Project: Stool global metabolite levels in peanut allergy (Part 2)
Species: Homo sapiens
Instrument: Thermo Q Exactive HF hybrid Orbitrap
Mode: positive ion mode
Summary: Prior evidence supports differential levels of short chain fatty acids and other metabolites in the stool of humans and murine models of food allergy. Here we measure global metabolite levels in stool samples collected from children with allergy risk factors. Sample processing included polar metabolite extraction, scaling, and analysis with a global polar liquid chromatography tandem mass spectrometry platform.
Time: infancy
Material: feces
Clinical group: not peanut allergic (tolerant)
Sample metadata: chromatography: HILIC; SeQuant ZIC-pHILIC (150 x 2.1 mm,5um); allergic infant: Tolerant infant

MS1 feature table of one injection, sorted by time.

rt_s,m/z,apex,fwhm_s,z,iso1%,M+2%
215,639.461,1.9e5,8,-,-,-
215,657.314,1.8e5,6,-,-,-
215,309.181,1.7e5,9,-,-,-
215,293.211,1.7e5,15,-,-,-
215,294.227,1.7e5,6,-,-,-
215,121.065,1.6e5,17,-,-,-
215,275.185,1.5e5,11,-,-,-
215,513.343,1.5e5,9,-,-,-
215,126.092,1.5e5,13,-,-,-
215,145.134,1.5e5,23,-,-,-
215,292.212,1.4e5,8,-,-,-
215,275.160,1.4e5,22,-,-,-
215,305.151,1.2e5,13,-,-,-
217,210.080,8.1e5,19,-,-,-
217,440.299,6.5e5,11,1,31,-
217,655.459,6.0e5,15,-,-,-
217,277.202,4.8e5,21,-,-,-
217,348.177,4.5e5,36,-,-,-
217,214.144,4.5e5,23,-,-,-
217,314.232,4.3e5,17,-,-,-
217,343.186,4.3e5,19,-,-,-
217,312.191,4.3e5,28,-,-,-
217,337.177,4.0e5,6,-,-,-
217,360.191,3.9e5,28,-,-,-
217,356.265,3.9e5,17,-,-,-
217,488.248,3.5e5,10,-,-,-
217,328.221,3.3e5,11,-,-,-
217,556.359,3.3e5,13,-,-,-
217,359.230,3.3e5,10,-,-,-
217,230.129,2.6e5,10,-,-,-
217,534.290,2.4e5,22,-,-,-
217,327.216,1.9e5,13,-,-,-
217,601.341,1.8e5,9,-,-,-
217,166.086,1.7e5,28,-,-,-
217,488.257,1.6e5,11,-,-,-
217,363.164,1.5e5,10,-,-,-
217,321.145,1.4e5,8,-,-,-
217,643.333,1.4e5,13,-,-,-
217,220.101,1.4e5,13,-,-,-
217,296.196,1.3e5,17,-,-,-
217,441.285,1.2e5,17,-,-,-
219,348.202,3.7e5,33,-,-,-
219,325.177,2.3e5,34,-,-,-
219,218.138,2.1e5,10,-,-,-
219,86.097,1.9e5,13,-,-,-
219,322.176,1.9e5,49,-,-,-
219,486.221,1.8e5,12,-,-,-
219,486.382,1.5e5,17,-,-,-
221,158.118,3.2e5,19,-,-,-
221,405.202,2.3e5,35,-,-,-
221,158.081,1.3e5,8,-,-,-
223,117.103,5.0e5,17,-,-,-
223,261.090,3.7e5,22,-,-,-
223,490.274,3.7e5,54,1,34,-
223,173.075,2.9e5,19,-,-,-
223,244.154,2.0e5,34,-,-,-
223,325.175,1.9e5,28,-,-,-
223,268.244,1.5e5,23,-,-,-
225,184.097,8.1e5,39,-,-,-
225,402.235,7.5e5,31,-,-,-
225,246.170,5.9e5,36,-,-,-
225,185.129,5.4e5,21,-,-,-
225,146.060,4.0e5,13,-,-,-
225,198.058,3.8e5,31,-,-,-
225,384.222,3.6e5,17,-,-,-
225,192.160,3.1e5,23,-,-,-
225,407.281,3.0e5,13,-,-,-
225,247.166,2.7e5,27,-,-,-
225,314.233,2.4e5,15,-,-,-
225,397.235,2.2e5,32,-,-,-
225,408.313,2.2e5,17,-,-,-
225,486.376,1.5e5,21,-,-,-
225,240.123,1.4e5,22,-,-,-
227,239.139,6.2e5,21,-,-,-
227,506.281,4.7e5,31,1,30,-
227,227.128,3.9e5,36,-,-,-
227,258.149,3.7e5,19,-,-,-
227,201.160,3.0e5,13,-,-,-
227,302.151,2.8e5,19,1,32,-
227,144.102,2.5e5,33,-,-,-
227,165.048,2.5e5,15,-,-,-
227,609.332,2.4e5,10,-,-,-
227,594.341,1.9e5,9,-,-,-
227,308.186,1.8e5,32,-,-,-
227,128.107,1.8e5,15,-,-,-
227,273.124,1.2e5,8,-,-,-
229,355.263,7.3e5,25,-,-,-
229,143.118,6.8e5,15,-,-,-
229,131.118,4.7e5,13,-,-,-
229,186.113,4.6e5,39,-,-,-
229,232.174,3.9e5,23,-,-,-
229,443.318,2.7e5,54,-,-,-
229,248.149,2.6e5,43,-,-,-
229,249.127,2.5e5,23,-,-,-
229,218.139,2.4e5,31,-,-,-
229,354.204,1.6e5,17,-,-,-
229,347.241,1.5e5,30,-,-,-
229,268.086,1.5e5,23,-,-,-
229,244.097,1.5e5,10,-,-,-
229,88.076,1.3e5,17,-,-,-
